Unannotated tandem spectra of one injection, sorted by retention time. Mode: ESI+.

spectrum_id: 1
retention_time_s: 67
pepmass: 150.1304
mass: [106.1465, 130.9055, 131.0655]
relInt: [143, 999, 680]

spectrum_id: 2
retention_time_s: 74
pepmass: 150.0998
mass: [129.9903, 130.9693]
relInt: [544, 999]

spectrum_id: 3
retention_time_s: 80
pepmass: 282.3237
mass: [109.1314, 149.1373, 177.1932, 226.0486, 237.0392, 245.2295, 247.2060, 248.1761, 263.2406, 265.2094]
relInt: [121, 181, 117, 230, 158, 133, 999, 174, 184, 550]

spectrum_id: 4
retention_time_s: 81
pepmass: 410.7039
mass: [162.0468, 163.2012, 190.0656, 231.1467, 283.1572, 284.1959, 285.2746, 289.0453, 383.2855, 393.3067]
relInt: [365, 97, 439, 118, 999, 266, 123, 284, 160, 204]

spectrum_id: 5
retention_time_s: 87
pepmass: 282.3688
mass: [111.1480, 123.1060, 147.1164, 149.1144, 163.1761, 177.2086, 226.1026, 247.2090, 263.1820, 265.2172]
relInt: [151, 129, 210, 206, 184, 122, 234, 999, 260, 776]

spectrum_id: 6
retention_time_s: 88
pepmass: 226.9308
mass: [118.0216, 135.1723, 167.0465, 168.9802, 185.1651, 191.2381, 196.9928, 207.0842, 208.0151, 209.1083]
relInt: [83, 46, 53, 999, 54, 58, 68, 79, 62, 355]

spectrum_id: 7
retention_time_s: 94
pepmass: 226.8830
mass: [100.1290, 114.1146, 149.1723, 165.1819, 168.9763, 169.9049, 177.0283, 179.2086, 205.9904, 209.0958]
relInt: [124, 150, 111, 104, 590, 98, 198, 240, 114, 999]

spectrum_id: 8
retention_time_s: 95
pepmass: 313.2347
mass: [211.1079, 219.1715, 237.2035, 257.2946, 283.1687, 290.0251, 293.9619, 294.1523, 295.0348, 297.1227]
relInt: [427, 538, 767, 999, 418, 508, 635, 476, 701, 871]

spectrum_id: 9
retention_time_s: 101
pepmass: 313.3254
mass: [109.1165, 227.1318, 234.9677, 239.0784, 257.1972, 267.1445, 295.1967, 296.1031, 296.3301, 297.2475]
relInt: [521, 621, 552, 466, 999, 484, 811, 577, 696, 787]

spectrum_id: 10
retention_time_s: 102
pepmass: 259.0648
mass: [144.1236, 173.1484, 174.0448, 185.1897, 223.0218, 230.2068, 237.1635, 239.1011, 239.9376, 241.1818]
relInt: [324, 308, 999, 256, 220, 339, 324, 414, 388, 286]

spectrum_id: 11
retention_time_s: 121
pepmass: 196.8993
mass: [105.0825, 118.1161, 135.9270, 150.0030, 156.9391, 177.0553, 178.9589]
relInt: [358, 51, 116, 999, 99, 486, 340]

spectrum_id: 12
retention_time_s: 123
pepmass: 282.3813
mass: [135.1611, 149.0656, 163.1495, 165.0876, 226.0589, 245.1611, 247.2380, 263.1851, 264.2595, 265.2029]
relInt: [118, 141, 162, 133, 320, 146, 999, 208, 121, 615]

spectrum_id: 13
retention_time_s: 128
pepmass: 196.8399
mass: [111.0840, 120.9594, 132.9906, 150.0568, 151.1147, 153.1467, 162.8955, 172.8654, 176.8405, 177.0067]
relInt: [145, 683, 466, 461, 127, 999, 67, 184, 343, 272]

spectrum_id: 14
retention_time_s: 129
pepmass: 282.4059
mass: [149.0713, 163.0889, 165.2136, 177.1471, 226.0746, 245.2120, 247.2366, 248.2489, 263.2170, 265.1969]
relInt: [155, 105, 103, 137, 149, 145, 999, 113, 308, 624]

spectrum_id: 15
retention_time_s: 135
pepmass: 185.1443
mass: [114.1157, 140.9180, 141.9445, 156.1463, 159.9644, 162.0805, 163.8337, 164.9505, 165.1197, 183.1161]
relInt: [80, 115, 999, 71, 390, 78, 69, 140, 93, 119]

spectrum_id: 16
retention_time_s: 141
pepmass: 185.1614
mass: [141.9510, 167.0518]
relInt: [999, 181]

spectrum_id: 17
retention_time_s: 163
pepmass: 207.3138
mass: [114.0830, 122.1423, 135.0522, 163.1463, 186.9342, 187.1931, 187.8428, 190.2108, 191.0020]
relInt: [152, 479, 86, 247, 540, 111, 326, 282, 999]

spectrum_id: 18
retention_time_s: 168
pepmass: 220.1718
mass: [117.9369, 149.0532, 160.2092, 161.1414, 163.1281, 200.9845, 201.1976, 202.1369, 202.7716, 203.1350]
relInt: [113, 61, 55, 648, 64, 447, 81, 999, 87, 79]

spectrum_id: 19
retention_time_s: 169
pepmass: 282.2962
mass: [135.1525, 137.1089, 149.1283, 163.1104, 226.0524, 245.1843, 247.2102, 263.2217, 265.2468, 266.2054]
relInt: [148, 152, 163, 158, 233, 336, 930, 371, 999, 130]

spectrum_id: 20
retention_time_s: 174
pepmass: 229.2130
mass: [109.1151, 111.1219, 114.0528, 153.0387, 167.0337, 178.9047, 192.9902, 197.0269, 209.1360, 226.8504]
relInt: [48, 189, 64, 124, 223, 126, 52, 999, 91, 137]

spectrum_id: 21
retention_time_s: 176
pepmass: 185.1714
mass: [125.0263, 141.0019, 141.9749, 143.9840, 159.9146, 160.1940, 165.1783, 169.0843]
relInt: [197, 113, 999, 92, 220, 131, 274, 118]

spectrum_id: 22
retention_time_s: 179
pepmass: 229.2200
mass: [110.9277, 139.0159, 150.1103, 151.0466, 153.1771, 178.9730, 183.0202, 197.0241, 209.1638, 212.1470]
relInt: [77, 155, 196, 123, 103, 346, 74, 999, 475, 307]

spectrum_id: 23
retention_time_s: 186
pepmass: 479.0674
mass: [251.0946, 252.1117, 300.2047, 372.6898, 417.7381, 419.3198, 432.1378, 433.9636, 442.8235, 455.8156]
relInt: [860, 579, 734, 668, 658, 999, 811, 614, 656, 539]

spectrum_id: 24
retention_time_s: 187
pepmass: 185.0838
mass: [140.9622, 141.9425, 142.8650, 143.9862, 157.9904, 159.9894, 161.9924, 165.0241, 166.1057, 166.8892]
relInt: [172, 999, 52, 65, 140, 286, 53, 318, 92, 81]

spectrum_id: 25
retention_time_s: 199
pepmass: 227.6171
mass: [100.1051, 114.1317, 131.0533, 141.0784, 151.0116, 155.1777, 167.0392, 178.1159, 209.1043, 209.8658]
relInt: [195, 266, 138, 145, 136, 163, 282, 132, 999, 189]

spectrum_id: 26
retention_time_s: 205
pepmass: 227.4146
mass: [114.1114, 155.0529, 165.0956, 177.1076, 179.0265, 181.0511, 183.0834, 207.1054, 209.0440, 209.2333]
relInt: [545, 669, 507, 431, 396, 311, 345, 472, 999, 511]

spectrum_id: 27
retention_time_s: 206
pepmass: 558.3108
mass: [307.0602, 497.1315, 498.1862, 510.7301, 511.3323, 511.7747, 521.0356, 539.1581, 540.0983, 541.0734]
relInt: [279, 175, 140, 127, 128, 139, 162, 158, 999, 544]

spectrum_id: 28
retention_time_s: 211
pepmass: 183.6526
mass: [113.9905, 123.0798, 135.1146, 139.9884, 164.0507, 164.8789, 165.1254, 167.8957, 174.9420]
relInt: [354, 129, 103, 86, 119, 999, 675, 131, 154]

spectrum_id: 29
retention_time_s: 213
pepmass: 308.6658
mass: [209.0230, 221.0458, 237.0057, 251.0501, 263.1007, 272.1155, 289.0043, 289.1891, 290.1317, 291.1169]
relInt: [115, 139, 126, 999, 256, 198, 132, 144, 126, 305]

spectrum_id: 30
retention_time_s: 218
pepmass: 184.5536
mass: [137.1156, 141.0792, 141.9006, 153.9890, 159.9154, 165.1995]
relInt: [149, 38, 999, 74, 53, 166]

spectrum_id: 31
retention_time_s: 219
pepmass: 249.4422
mass: [131.0865, 157.0759, 159.0637, 161.1136, 171.0712, 187.0506, 189.1010, 204.0738, 221.1028, 231.0466]
relInt: [252, 185, 724, 260, 161, 999, 527, 168, 306, 460]

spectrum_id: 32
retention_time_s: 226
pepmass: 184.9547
mass: [109.0791, 134.9899, 141.0087, 141.9550, 142.9585, 143.9235, 159.2094, 159.9891, 165.0897, 172.9906]
relInt: [51, 48, 303, 999, 49, 56, 311, 95, 93, 247]

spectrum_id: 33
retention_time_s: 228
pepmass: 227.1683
mass: [100.1363, 125.0937, 151.1377, 167.0667, 179.1385, 183.0585, 191.1015, 206.9777, 208.0847, 209.1110]
relInt: [491, 204, 169, 186, 156, 999, 148, 429, 215, 836]

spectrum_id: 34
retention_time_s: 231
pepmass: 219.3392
mass: [107.0657, 145.1228, 159.0647, 173.2177, 175.1416, 177.1520, 199.0788, 200.0671, 201.1217]
relInt: [55, 113, 72, 83, 63, 331, 39, 44, 999]

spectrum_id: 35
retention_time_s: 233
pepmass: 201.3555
mass: [100.0763, 107.1085, 145.1432, 154.9959, 158.9142, 173.0833, 182.0850, 182.9479, 185.2280, 186.0202]
relInt: [325, 72, 75, 526, 999, 473, 92, 81, 81, 346]

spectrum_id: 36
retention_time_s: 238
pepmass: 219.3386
mass: [133.0916, 145.1316, 157.0797, 159.0864, 161.1063, 171.1702, 175.0341, 177.1202, 199.1095, 201.1322]
relInt: [155, 135, 382, 545, 135, 187, 159, 363, 664, 999]

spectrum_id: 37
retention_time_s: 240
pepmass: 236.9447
mass: [118.0407, 121.0878, 131.0926, 137.0357, 150.0089, 161.1129, 171.1553, 189.1131, 195.0125, 217.1276]
relInt: [999, 222, 80, 77, 77, 84, 131, 194, 256, 174]

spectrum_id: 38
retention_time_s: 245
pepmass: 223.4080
mass: [147.1182, 163.0706, 173.0635, 177.1434, 178.1157, 179.1225, 181.0547, 187.0876, 203.1688, 205.1304]
relInt: [135, 198, 230, 238, 175, 253, 999, 284, 224, 826]

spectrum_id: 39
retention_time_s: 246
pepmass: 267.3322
mass: [169.0007, 177.1509, 196.0564, 205.0937, 207.0750, 221.0185, 231.0392, 235.0954, 249.0536, 250.1521]
relInt: [79, 94, 64, 107, 94, 166, 99, 87, 999, 54]

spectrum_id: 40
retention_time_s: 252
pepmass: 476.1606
mass: [177.0636, 263.0389, 265.0955, 457.3006, 459.2125, 460.2221]
relInt: [50, 190, 37, 31, 999, 198]

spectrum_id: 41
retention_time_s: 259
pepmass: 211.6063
mass: [111.1467, 121.1105, 137.1496, 151.0370, 152.9373, 153.1192, 165.0936, 167.0831, 179.1158, 193.0900]
relInt: [56, 80, 106, 635, 999, 102, 829, 96, 302, 240]

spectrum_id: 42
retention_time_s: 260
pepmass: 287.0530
mass: [183.0910, 205.0327, 207.0833, 223.0661, 233.0968, 249.0707, 251.0673, 267.1017, 268.0866, 269.0658]
relInt: [231, 199, 256, 195, 288, 480, 370, 999, 219, 665]

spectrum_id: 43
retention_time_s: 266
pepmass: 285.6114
mass: [183.0614, 195.0695, 205.0847, 219.0595, 223.0904, 225.0907, 237.0668, 249.0773, 267.0950, 269.1044]
relInt: [324, 341, 999, 497, 445, 260, 618, 197, 512, 246]

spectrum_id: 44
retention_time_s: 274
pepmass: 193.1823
mass: [137.0304, 151.0409, 161.0992, 165.0653, 175.0728]
relInt: [45, 283, 65, 999, 243]

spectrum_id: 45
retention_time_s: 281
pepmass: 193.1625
mass: [119.1157, 137.0549, 145.0816, 149.0526, 165.1149, 166.0218, 173.0923, 175.0714, 176.1149]
relInt: [50, 32, 131, 66, 999, 129, 236, 404, 60]

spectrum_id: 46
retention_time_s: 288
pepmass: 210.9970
mass: [123.0133, 137.1081, 149.0942, 153.1282, 155.0973, 163.0050, 163.2037, 175.1604, 181.1468, 191.1763]
relInt: [998, 708, 883, 999, 562, 943, 606, 955, 679, 506]

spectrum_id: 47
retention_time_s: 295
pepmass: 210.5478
mass: [102.1159, 133.0531, 152.0528, 166.1127, 167.1310, 177.1466, 190.1493, 190.9442, 191.1721, 192.9769]
relInt: [317, 421, 375, 322, 436, 324, 320, 999, 727, 320]

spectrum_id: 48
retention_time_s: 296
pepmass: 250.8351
mass: [141.0945, 175.0765, 189.0919, 205.0869, 207.0698, 208.1258, 209.1016, 219.0766, 231.0744, 233.1196]
relInt: [183, 120, 174, 136, 807, 117, 999, 131, 209, 196]

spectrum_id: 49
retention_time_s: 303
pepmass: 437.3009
mass: [185.0323, 257.1157, 329.0930, 347.1150, 348.1341, 371.0233, 375.1422, 401.1509, 419.1432, 420.1291]
relInt: [43, 82, 83, 227, 44, 31, 51, 136, 999, 180]

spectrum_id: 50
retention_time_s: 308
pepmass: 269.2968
mass: [141.0625, 165.1130, 175.0695, 207.1010, 209.0867, 219.1070, 225.0783, 233.0945, 251.1134, 252.1707]
relInt: [362, 228, 136, 695, 528, 245, 411, 342, 999, 114]

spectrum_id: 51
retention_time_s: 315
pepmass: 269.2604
mass: [139.0585, 141.0717, 205.1143, 207.0878, 209.0984, 219.0974, 225.0998, 233.0990, 249.0709, 251.0745]
relInt: [269, 339, 190, 452, 576, 180, 367, 364, 301, 999]

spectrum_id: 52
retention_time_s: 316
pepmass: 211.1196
mass: [103.0214, 105.1409, 114.9903, 136.9290, 161.0529, 166.9901, 168.9893, 178.9594, 191.1133, 193.0218]
relInt: [216, 999, 345, 460, 683, 421, 146, 564, 225, 817]

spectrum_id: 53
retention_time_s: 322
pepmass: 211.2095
mass: [113.1469, 123.1049, 125.0533, 132.0219, 133.0492, 139.0455, 153.0817, 167.1249, 191.0908, 193.1314]
relInt: [186, 475, 153, 139, 147, 131, 225, 999, 129, 373]

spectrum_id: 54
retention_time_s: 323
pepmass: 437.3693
mass: [185.0229, 186.0790, 257.0800, 275.1166, 329.1190, 347.1207, 348.1683, 401.1640, 419.1402, 420.1422]
relInt: [168, 32, 112, 96, 111, 562, 83, 205, 999, 200]

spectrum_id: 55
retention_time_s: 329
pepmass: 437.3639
mass: [185.0195, 257.1139, 275.1148, 329.1143, 347.0991, 348.0983, 401.1127, 418.0975, 419.1461, 420.1219]
relInt: [90, 88, 74, 65, 434, 83, 169, 66, 999, 258]

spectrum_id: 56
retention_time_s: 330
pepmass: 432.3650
mass: [217.1204, 235.0826, 253.0988, 331.0990, 361.0833, 362.0929, 379.1114, 396.1655, 397.0995, 414.1640]
relInt: [852, 595, 145, 284, 446, 136, 999, 188, 141, 483]

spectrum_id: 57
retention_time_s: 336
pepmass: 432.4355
mass: [217.1272, 218.1240, 235.1202, 236.1371, 331.1317, 343.1127, 361.1039, 379.1130, 380.1238, 414.1492]
relInt: [917, 188, 914, 158, 140, 135, 307, 999, 249, 358]

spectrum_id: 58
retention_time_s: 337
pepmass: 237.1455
mass: [118.0687, 147.0673, 171.1165, 175.1159, 177.0413, 189.0897, 195.0029, 201.0924, 217.1005, 219.1154]
relInt: [999, 94, 110, 189, 131, 107, 171, 166, 392, 447]

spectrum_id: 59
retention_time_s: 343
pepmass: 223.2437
mass: [119.0028, 172.9973, 177.0844, 179.1648, 181.0727, 185.0597, 193.9280, 203.1635, 204.1648, 205.1253]
relInt: [42, 59, 42, 65, 999, 39, 36, 487, 123, 128]

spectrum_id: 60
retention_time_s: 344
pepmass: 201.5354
mass: [101.0286, 131.1429, 145.1537, 145.9281, 154.9254, 159.1186]
relInt: [32, 40, 121, 30, 33, 999]

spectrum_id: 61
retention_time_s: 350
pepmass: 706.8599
mass: [366.2508, 380.3033, 398.3373, 399.3536, 560.3409, 561.3170, 562.3162]
relInt: [32, 47, 404, 94, 999, 357, 57]

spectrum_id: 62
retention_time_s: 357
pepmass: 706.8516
mass: [366.3235, 380.3654, 398.3468, 399.3329, 560.3653, 561.3445, 562.2904]
relInt: [33, 58, 375, 89, 999, 408, 64]

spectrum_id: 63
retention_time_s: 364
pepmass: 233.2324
mass: [121.1241, 139.0576, 145.0909, 159.0758, 173.0808, 177.1323, 187.1323, 191.0935, 205.0902, 215.0615]
relInt: [210, 999, 110, 61, 313, 50, 146, 77, 245, 135]

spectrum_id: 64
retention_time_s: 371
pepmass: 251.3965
mass: [139.0813, 167.0779, 168.0905, 173.1313, 174.0477, 177.1106, 191.0882, 205.0614, 209.0924, 233.0676]
relInt: [999, 351, 424, 317, 218, 225, 296, 668, 373, 926]

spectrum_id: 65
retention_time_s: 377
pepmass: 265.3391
mass: [139.0518, 175.1721, 177.0991, 191.1178, 203.0865, 204.1026, 219.1192, 247.0569, 248.0667]
relInt: [105, 38, 56, 53, 999, 102, 42, 790, 57]

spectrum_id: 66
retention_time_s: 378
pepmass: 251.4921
mass: [139.0820, 145.1225, 167.0771, 168.0963, 173.0449, 174.0315, 205.0778, 209.0789, 233.0891, 234.0836]
relInt: [290, 80, 97, 92, 72, 84, 382, 136, 999, 82]

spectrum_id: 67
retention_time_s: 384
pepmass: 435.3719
mass: [201.0076, 203.0135, 205.0143, 255.0643, 256.1243, 257.0774, 273.0438, 375.0696, 376.0895, 419.2605]
relInt: [101, 999, 61, 381, 54, 153, 50, 104, 33, 37]

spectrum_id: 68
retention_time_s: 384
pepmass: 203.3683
mass: [106.0530, 107.1281, 119.1612, 121.1468, 123.1458, 133.0862, 143.0843, 147.1027, 161.1479, 175.1912]
relInt: [57, 255, 421, 374, 709, 285, 77, 999, 524, 135]

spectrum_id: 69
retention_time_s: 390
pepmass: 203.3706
mass: [105.1300, 105.9960, 109.1119, 119.1063, 121.1244, 123.1589, 133.0900, 147.1274, 154.9673, 161.1107]
relInt: [355, 115, 414, 428, 267, 808, 393, 999, 254, 508]

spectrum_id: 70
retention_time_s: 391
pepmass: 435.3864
mass: [203.0393, 255.0333, 257.0347, 273.0811, 375.0820, 399.2137, 416.1731, 417.1735, 418.2210, 419.1500]
relInt: [999, 616, 258, 155, 121, 109, 127, 390, 122, 126]

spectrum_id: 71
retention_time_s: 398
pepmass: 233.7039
mass: [133.1549, 145.0927, 147.0892, 163.1392, 173.0686, 187.1393, 191.1275, 201.0561, 205.0777, 215.0473]
relInt: [350, 158, 205, 142, 999, 243, 452, 514, 694, 192]

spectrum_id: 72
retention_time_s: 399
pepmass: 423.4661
mass: [203.0421, 261.1756, 281.1452, 311.1724, 335.1552, 393.1797, 403.2187, 404.2333, 405.2437, 406.2453]
relInt: [617, 424, 146, 126, 145, 277, 492, 338, 999, 246]

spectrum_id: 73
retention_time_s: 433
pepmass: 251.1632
mass: [141.0773, 175.1359, 177.1097, 181.0542, 189.1576, 207.0605, 209.0941, 231.0940, 232.1909, 233.0765]
relInt: [999, 404, 359, 159, 276, 318, 158, 191, 223, 508]

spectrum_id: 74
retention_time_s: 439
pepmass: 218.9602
mass: [107.1443, 125.0247, 135.1195, 145.0871, 147.1373, 163.0428, 173.0751, 175.1034, 191.1003, 201.0633]
relInt: [279, 803, 543, 541, 219, 445, 985, 389, 185, 999]

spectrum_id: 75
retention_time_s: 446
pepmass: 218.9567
mass: [107.0467, 125.0180, 145.1633, 157.1210, 159.0625, 172.8995, 173.0919, 175.1159, 201.1201, 217.0948]
relInt: [260, 337, 247, 172, 345, 207, 626, 999, 442, 656]

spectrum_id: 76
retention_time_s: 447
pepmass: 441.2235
mass: [247.1144, 387.2302, 393.2471, 403.2887, 405.2539, 411.2621, 421.2469, 422.2766, 423.2632, 424.2390]
relInt: [769, 181, 197, 187, 291, 176, 708, 227, 999, 357]

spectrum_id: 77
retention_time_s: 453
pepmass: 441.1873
mass: [283.1403, 335.1669, 393.2149, 403.2255, 405.2378, 406.2542, 421.2700, 422.2544, 423.2231, 424.2475]
relInt: [196, 145, 128, 150, 467, 145, 842, 373, 999, 318]

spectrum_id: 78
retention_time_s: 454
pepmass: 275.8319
mass: [149.1194, 159.0961, 161.1512, 189.0722, 215.2535, 229.2018, 239.1841, 240.2130, 257.0921, 257.2068]
relInt: [229, 368, 293, 234, 541, 284, 816, 246, 999, 253]

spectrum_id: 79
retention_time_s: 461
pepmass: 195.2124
mass: [103.0188, 136.1456, 136.8800, 137.0550, 165.1776, 175.1463, 177.0417]
relInt: [999, 267, 253, 388, 509, 738, 65]

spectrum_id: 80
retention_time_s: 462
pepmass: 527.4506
mass: [259.1116, 273.1614, 275.1401, 465.2201, 491.1833, 508.2007, 509.1811, 509.3337, 510.2235, 511.1687]
relInt: [573, 223, 266, 645, 231, 250, 999, 143, 681, 148]

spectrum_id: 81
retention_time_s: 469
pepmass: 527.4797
mass: [259.1045, 273.1040, 343.0862, 344.1207, 465.2549, 493.1983, 508.1742, 509.2379, 510.1599, 511.2659]
relInt: [230, 340, 270, 273, 241, 223, 460, 999, 480, 216]

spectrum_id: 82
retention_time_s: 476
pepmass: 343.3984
mass: [121.1013, 151.0465, 240.2087, 261.0269, 285.1064, 297.0481, 298.3386, 324.1791, 325.2256, 327.1330]
relInt: [87, 106, 999, 97, 112, 128, 108, 127, 162, 174]

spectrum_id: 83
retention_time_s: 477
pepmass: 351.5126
mass: [145.1339, 175.1322, 244.9789, 259.1533, 274.2281, 304.0084, 314.2482, 332.0780, 333.1867, 333.9960]
relInt: [257, 259, 257, 999, 268, 352, 297, 766, 535, 248]

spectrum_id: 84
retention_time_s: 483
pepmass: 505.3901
mass: [285.1566, 407.2686, 408.2770, 425.2399, 426.2395, 471.1942, 486.2932, 487.1933, 488.2112, 489.2007]
relInt: [588, 999, 217, 960, 332, 185, 218, 215, 202, 159]

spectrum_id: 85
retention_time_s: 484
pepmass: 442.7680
mass: [245.1934, 285.1686, 389.2622, 405.2868, 406.3573, 407.2953, 423.2522, 424.2725, 425.2671, 426.2817]
relInt: [110, 126, 156, 299, 129, 384, 999, 487, 787, 133]

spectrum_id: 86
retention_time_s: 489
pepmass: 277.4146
mass: [121.1493, 135.1314, 175.1161, 193.0984, 207.1600, 217.1962, 221.0617, 231.1441, 241.1691, 259.1641]
relInt: [267, 232, 361, 381, 459, 466, 202, 428, 706, 999]

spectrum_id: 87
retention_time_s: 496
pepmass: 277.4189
mass: [121.1353, 149.1796, 175.1228, 189.0860, 193.0726, 207.0991, 217.1827, 231.1665, 241.2272, 259.1889]
relInt: [350, 288, 346, 322, 289, 415, 711, 294, 877, 999]

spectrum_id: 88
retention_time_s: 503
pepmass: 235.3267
mass: [147.1536, 157.1262, 159.1186, 175.1005, 176.0995, 185.0723, 189.1437, 191.1213, 203.1003, 207.1257]
relInt: [365, 443, 999, 684, 417, 637, 743, 700, 571, 305]

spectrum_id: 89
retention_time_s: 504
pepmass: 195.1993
mass: [117.1468, 133.0371, 151.0219, 175.0832, 176.9594]
relInt: [472, 821, 999, 355, 960]

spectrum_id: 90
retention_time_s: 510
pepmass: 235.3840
mass: [147.0967, 157.1260, 159.0943, 175.1165, 176.1215, 185.0962, 189.1273, 191.1608, 203.0793, 207.0923]
relInt: [433, 402, 999, 874, 410, 516, 926, 981, 643, 440]

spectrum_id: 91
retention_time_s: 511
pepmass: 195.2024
mass: [149.0802, 151.1369, 152.9902, 175.2085]
relInt: [94, 999, 727, 420]

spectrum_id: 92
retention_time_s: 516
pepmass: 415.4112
mass: [115.0000, 119.1158, 120.1106, 127.0655, 133.0743, 247.0225, 259.1198, 277.0632, 295.0552, 397.1570]
relInt: [45, 999, 120, 71, 143, 50, 73, 88, 228, 246]

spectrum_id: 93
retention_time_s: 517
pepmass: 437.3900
mass: [249.1488, 281.0869, 282.0165, 303.0649, 385.1791, 390.2108, 403.1868, 418.2393, 419.1818, 421.2218]
relInt: [179, 223, 138, 999, 123, 299, 165, 202, 937, 128]

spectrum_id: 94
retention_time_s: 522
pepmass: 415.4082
mass: [119.1221, 127.0441, 133.0962, 259.0299, 277.0935, 279.0843, 295.0444, 296.0273, 397.2065, 398.2554]
relInt: [999, 85, 113, 63, 81, 59, 301, 41, 95, 59]

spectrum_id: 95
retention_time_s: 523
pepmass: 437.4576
mass: [279.1268, 281.1961, 283.1655, 285.1902, 393.2645, 403.1963, 417.1997, 418.2052, 419.2306, 421.2524]
relInt: [413, 368, 759, 364, 284, 365, 951, 536, 388, 999]

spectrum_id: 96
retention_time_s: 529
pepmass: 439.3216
mass: [281.1486, 283.1707, 284.1350, 285.1734, 311.1716, 393.2390, 403.2337, 404.2564, 421.2327, 422.2148]
relInt: [87, 397, 94, 284, 123, 259, 307, 98, 999, 327]

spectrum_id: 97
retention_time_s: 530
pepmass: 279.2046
mass: [135.1617, 149.1002, 161.1294, 163.1670, 217.2554, 219.2343, 241.1608, 243.1639, 259.1956, 261.1978]
relInt: [312, 398, 459, 377, 439, 360, 536, 999, 657, 892]

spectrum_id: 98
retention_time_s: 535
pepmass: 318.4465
mass: [252.2128, 264.3135, 265.2609, 270.3193, 282.2861, 283.3089, 300.2880, 301.2766]
relInt: [34, 43, 83, 55, 571, 112, 999, 179]

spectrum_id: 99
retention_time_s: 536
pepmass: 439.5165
mass: [281.1113, 283.1334, 285.1459, 365.2026, 393.2218, 403.2550, 420.2675, 421.2422, 422.2147, 423.2867]
relInt: [48, 102, 163, 50, 85, 158, 55, 999, 196, 214]

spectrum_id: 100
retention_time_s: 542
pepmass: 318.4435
mass: [264.1995, 265.3165, 270.3037, 282.2542, 283.2484, 300.2982, 301.3270]
relInt: [52, 51, 37, 732, 116, 999, 286]

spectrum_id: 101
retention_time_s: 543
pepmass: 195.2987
mass: [111.0846, 114.9909, 123.1025, 137.0844, 149.9283, 150.9283, 164.9508, 175.0657, 177.0219]
relInt: [125, 102, 369, 999, 210, 309, 799, 558, 174]

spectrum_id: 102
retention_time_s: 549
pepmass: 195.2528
mass: [119.0736, 123.0111, 147.1133, 150.9283, 157.1454, 163.1468, 175.0213, 178.9593]
relInt: [517, 318, 67, 43, 149, 999, 83, 260]

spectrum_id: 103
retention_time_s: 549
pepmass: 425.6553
mass: [285.1867, 313.2278, 327.2112, 337.1888, 367.2312, 389.2387, 395.2563, 407.2661, 408.2550, 409.2736]
relInt: [269, 348, 273, 208, 207, 230, 534, 999, 263, 230]

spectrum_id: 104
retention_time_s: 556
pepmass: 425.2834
mass: [283.1794, 311.1697, 365.2618, 387.2330, 389.3044, 395.3185, 405.2475, 406.3185, 407.2734, 408.2697]
relInt: [290, 229, 241, 218, 417, 307, 930, 366, 999, 297]

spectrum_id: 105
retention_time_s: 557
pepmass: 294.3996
mass: [109.1075, 137.0874, 147.0897, 165.1193, 167.1703, 175.1056, 241.1868, 259.2241, 275.1961, 277.1936]
relInt: [89, 210, 41, 68, 184, 41, 152, 130, 61, 999]

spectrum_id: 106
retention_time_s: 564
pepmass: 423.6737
mass: [229.1332, 281.0773, 311.1439, 325.1963, 335.1696, 353.2112, 387.2113, 405.2436, 406.2752, 407.2936]
relInt: [154, 175, 146, 127, 179, 168, 189, 999, 297, 270]

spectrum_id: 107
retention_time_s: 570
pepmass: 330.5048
mass: [268.2656, 269.2404, 285.2027, 286.2411, 294.2372, 295.1262, 311.1527, 312.2773, 313.1007, 313.3714]
relInt: [199, 94, 67, 138, 817, 148, 150, 999, 383, 152]

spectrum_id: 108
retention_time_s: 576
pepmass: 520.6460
mass: [184.0601, 185.0965, 502.2867, 503.3069]
relInt: [999, 46, 835, 296]

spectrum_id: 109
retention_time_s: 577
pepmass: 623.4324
mass: [271.0844, 369.1349, 423.1641, 424.1211, 477.1792, 495.2561, 551.1947, 569.1468, 570.1124, 577.2255]
relInt: [153, 292, 999, 150, 435, 701, 743, 720, 171, 106]

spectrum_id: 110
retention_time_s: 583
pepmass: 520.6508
mass: [184.0810, 502.3273, 503.2917, 504.2402]
relInt: [387, 999, 298, 55]

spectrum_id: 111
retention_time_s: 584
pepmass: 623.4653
mass: [423.1720, 457.4523, 495.1842, 569.2866, 576.1458, 577.2091, 604.1346, 604.2999, 605.2322, 606.1584]
relInt: [472, 341, 443, 445, 797, 518, 999, 443, 593, 537]

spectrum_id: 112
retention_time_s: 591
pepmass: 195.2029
mass: [135.0729, 141.1152, 160.9907, 166.0228]
relInt: [63, 313, 999, 914]

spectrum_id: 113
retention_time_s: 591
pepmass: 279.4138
mass: [135.1279, 149.1362, 161.1806, 167.0837, 173.1509, 187.1102, 219.1883, 243.1896, 244.1880, 261.1700]
relInt: [171, 220, 181, 183, 176, 182, 270, 999, 182, 769]

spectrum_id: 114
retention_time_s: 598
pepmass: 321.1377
mass: [123.0858, 161.1891, 179.1536, 180.1318, 187.1893, 253.1556, 261.2018, 265.1660, 303.2096, 304.2598]
relInt: [126, 95, 999, 89, 84, 82, 135, 757, 663, 88]

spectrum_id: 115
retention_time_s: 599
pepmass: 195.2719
mass: [119.1151, 134.9905, 136.1461, 161.0843, 175.1344, 176.9802]
relInt: [999, 345, 410, 795, 52, 108]

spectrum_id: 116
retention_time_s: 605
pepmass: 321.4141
mass: [123.1403, 145.1201, 179.1299, 193.1551, 243.1667, 253.2403, 261.1594, 265.1450, 303.2156, 304.2426]
relInt: [151, 121, 999, 174, 135, 163, 199, 677, 780, 180]

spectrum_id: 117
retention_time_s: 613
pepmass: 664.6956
mass: [543.3458, 551.2704, 601.1235, 607.3760, 617.1779, 618.2004, 645.1556, 646.1917, 647.3094, 648.2764]
relInt: [168, 291, 345, 466, 333, 162, 214, 436, 999, 299]

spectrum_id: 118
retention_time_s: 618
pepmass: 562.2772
mass: [420.2530, 481.2745, 509.2290, 510.2259, 514.2905, 526.2425, 527.2458, 544.2344, 545.1904, 546.1936]
relInt: [64, 72, 511, 238, 106, 464, 250, 634, 999, 246]

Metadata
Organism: Fungi
Mass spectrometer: amaZon X
Preparation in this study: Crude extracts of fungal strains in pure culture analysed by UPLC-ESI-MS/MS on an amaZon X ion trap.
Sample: setting: root endosphere isolate; method: UPLC-ESI-MS/MS, amaZon X; material: crude extract of pure fungal culture
Project: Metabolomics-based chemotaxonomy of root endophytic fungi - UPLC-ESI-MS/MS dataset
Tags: Endophytes, Fungi
